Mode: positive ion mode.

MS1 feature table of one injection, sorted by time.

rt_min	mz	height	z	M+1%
15.82	751.522	1.2e1	-	-
15.82	756.745	7.1e0	-	-
15.83	656.602	2.9e1	-	-
15.83	484.485	2.5e1	-	-
15.83	559.509	2.3e1	-	-
15.84	520.494	3.7e1	-	-
15.84	591.570	3.7e1	-	-
15.84	586.546	3.4e1	-	-
15.84	678.699	3.4e1	-	-
15.84	533.485	2.1e1	-	-
15.84	730.744	1.2e1	-	-
15.84	715.701	1.0e1	-	-
15.85	605.586	4.2e1	-	-
15.85	577.546	3.3e1	-	-
15.85	640.639	3.1e1	-	-
15.85	645.617	2.6e1	-	-
15.85	692.708	2.4e1	-	-
15.85	399.315	2.3e1	-	-
15.86	579.567	5.2e1	-	-
15.86	595.597	3.8e1	-	-
15.86	712.689	2.1e1	-	-
15.86	504.464	2.0e1	-	-
15.86	689.688	1.8e1	-	-
15.86	391.286	1.6e1	-	-
15.86	470.480	1.5e1	-	-
15.86	112.084	1.2e1	-	-
15.86	510.510	5.1e1	-	-
15.86	780.654	1.9e1	-	-
15.87	548.522	5.3e1	-	-
15.87	642.590	3.3e1	-	-
15.87	704.705	3.2e1	-	-
15.87	696.645	2.1e1	-	-
15.87	413.262	1.9e1	-	-
15.87	504.448	1.6e1	-	-
15.88	560.521	3.8e1	-	-
15.88	186.982	3.4e1	-	-
15.88	603.561	3.4e1	-	-
15.88	631.600	3.4e1	-	-
15.88	145.959	3.3e1	-	-
15.88	494.826	1.4e1	-	-
15.89	579.575	5.3e1	-	-
15.89	526.540	5.3e1	-	-
15.89	676.685	4.4e1	-	-
15.89	480.450	2.5e1	-	-
15.89	473.346	1.6e1	-	-
15.89	114.015	1.1e1	-	-
15.90	619.609	4.1e1	-	-
15.90	551.544	4.1e1	-	-
15.90	518.478	2.2e1	-	-
15.90	443.334	1.8e1	-	-
15.90	286.915	1.5e1	-	-
15.90	217.112	1.3e1	-	-
15.91	588.551	5.3e1	-	-
15.91	668.621	4.5e1	-	-
15.91	508.492	4.5e1	-	-
15.91	528.549	2.7e1	-	-
15.91	715.191	1.8e1	-	-
15.91	638.652	5.1e1	-	-
15.91	690.696	3.9e1	-	-
15.91	546.505	3.9e1	-	-
15.91	498.504	3.6e1	-	-
15.91	684.647	2.9e1	-	-
15.92	512.517	4.2e1	-	-
15.92	496.494	4.0e1	-	-
15.92	539.534	3.5e1	-	-
15.92	649.657	3.1e1	-	-
15.92	525.520	2.9e1	-	-
15.92	677.689	2.5e1	-	-
15.92	599.524	1.4e1	-	-
15.92	701.686	1.2e1	-	-
15.93	630.601	5.0e1	-	-
15.93	664.682	4.7e1	-	-
15.93	672.643	3.8e1	-	-
15.93	674.664	3.5e1	-	-
15.93	245.888	2.4e1	-	-
15.93	421.356	1.2e1	-	-
15.94	560.527	4.0e1	-	-
15.94	657.612	2.1e1	-	-
15.94	137.967	1.0e1	-	-
15.95	676.670	3.8e1	-	-
15.95	556.584	2.8e1	-	-
15.95	142.990	2.7e1	-	-
15.95	718.720	2.5e1	-	-
15.95	641.572	2.0e1	-	-
15.95	466.435	1.8e1	-	-
15.96	141.987	4.8e1	-	-
15.96	565.559	4.7e1	-	-
15.96	595.612	4.1e1	-	-
15.96	508.490	4.1e1	-	-
15.96	553.558	3.9e1	-	-
15.96	569.595	3.4e1	-	-
15.96	698.668	2.6e1	-	-
15.96	720.745	2.0e1	-	-
15.96	641.586	2.0e1	-	-
15.96	705.711	1.9e1	-	-
15.96	533.504	1.7e1	-	-
15.96	619.464	1.7e1	-	-
15.96	170.097	1.2e1	-	-
15.96	567.572	4.8e1	-	-
15.96	740.687	1.5e1	-	-
15.97	561.523	3.2e1	-	-
15.97	583.619	2.7e1	-	-
15.97	671.626	2.1e1	-	-
15.97	124.088	1.2e1	-	-
15.97	286.907	1.2e1	-	-
15.98	666.683	4.3e1	-	-
15.98	598.591	3.3e1	-	-
15.98	182.193	3.2e1	-	-
15.98	611.652	3.1e1	-	-
15.98	146.982	3.0e1	-	-
15.98	103.958	2.5e1	-	-
15.98	530.454	1.2e1	-	-
15.99	549.519	3.6e1	-	-
15.99	661.640	3.3e1	-	-
15.99	542.564	3.2e1	-	-
15.99	651.661	3.1e1	-	-
15.99	695.650	1.9e1	-	-
15.99	480.458	1.7e1	-	-
15.99	101.510	1.6e1	-	-
15.99	726.691	1.6e1	-	-
15.99	527.544	1.6e1	-	-
15.99	482.390	1.4e1	-	-
15.99	531.367	1.0e1	-	-
16.00	605.582	4.6e1	-	-
16.00	670.635	2.8e1	-	-
16.00	629.570	2.7e1	-	-
16.00	466.448	2.3e1	-	-
16.00	738.682	1.9e1	-	-
16.01	581.589	4.5e1	-	-
16.01	674.654	4.4e1	-	-
16.01	510.506	4.4e1	-	-
16.01	600.538	4.2e1	-	-
16.01	186.986	2.8e1	-	-
16.01	101.011	1.9e1	-	-
16.01	557.586	1.1e1	-	-
16.02	577.549	4.5e1	-	-
16.02	512.520	4.1e1	-	-
16.02	575.545	2.7e1	-	-
16.02	407.340	2.3e1	-	-
16.02	585.514	1.5e1	-	-
16.02	624.632	5.5e1	-	-
16.02	628.588	4.3e1	-	-
16.02	633.611	3.6e1	-	-
16.02	712.649	2.0e1	-	-
16.02	711.663	1.4e1	-	-
16.02	105.958	1.3e1	-	-
16.03	588.559	5.3e1	-	-
16.03	510.500	5.0e1	-	-
16.03	614.570	4.4e1	-	-
16.03	642.599	3.9e1	1	57
16.03	534.505	3.8e1	-	-
16.03	672.651	3.5e1	-	-
16.03	716.696	2.5e1	-	-
16.03	101.507	1.8e1	-	-
16.03	110.019	1.3e1	-	-
16.04	623.625	3.5e1	-	-
16.04	528.550	2.4e1	-	-
16.04	584.520	2.3e1	-	-
16.04	165.996	1.7e1	-	-
16.05	644.618	4.9e1	-	-
16.05	539.539	3.8e1	-	-
16.05	145.958	2.8e1	-	-
16.05	441.332	2.0e1	-	-
16.06	223.999	3.2e1	-	-
16.06	667.701	1.7e1	-	-
16.07	540.551	5.4e1	-	-
16.07	603.564	3.6e1	-	-
16.07	652.684	3.6e1	-	-
16.07	621.624	3.5e1	-	-
16.07	245.886	2.8e1	-	-
16.07	443.341	2.1e1	-	-
16.07	631.607	3.9e1	-	-
16.07	532.489	3.1e1	-	-
16.07	482.477	2.9e1	-	-
16.07	556.471	1.9e1	-	-
16.07	526.433	1.3e1	-	-
16.07	171.145	9.1e0	-	-
16.08	595.612	3.6e1	-	-
16.08	706.714	3.6e1	-	-
16.08	518.470	2.1e1	-	-
16.08	613.544	2.0e1	-	-
16.09	605.582	5.4e1	-	-
16.09	660.654	4.6e1	-	-
16.09	243.892	4.5e1	-	-
16.09	692.693	3.6e1	-	-
16.09	498.513	2.5e1	-	-
16.09	445.329	2.0e1	-	-
16.09	438.388	1.7e1	-	-
16.09	471.358	1.5e1	-	-
16.10	676.673	5.0e1	-	-
16.10	551.541	4.6e1	-	-
16.10	141.000	3.5e1	-	-
16.10	565.551	3.4e1	-	-
16.10	506.480	2.6e1	-	-
16.10	533.496	2.0e1	-	-
16.10	681.618	1.7e1	-	-
16.10	480.468	1.5e1	-	-
16.10	327.246	1.3e1	-	-
16.10	273.176	1.3e1	-	-
16.10	112.090	1.1e1	-	-
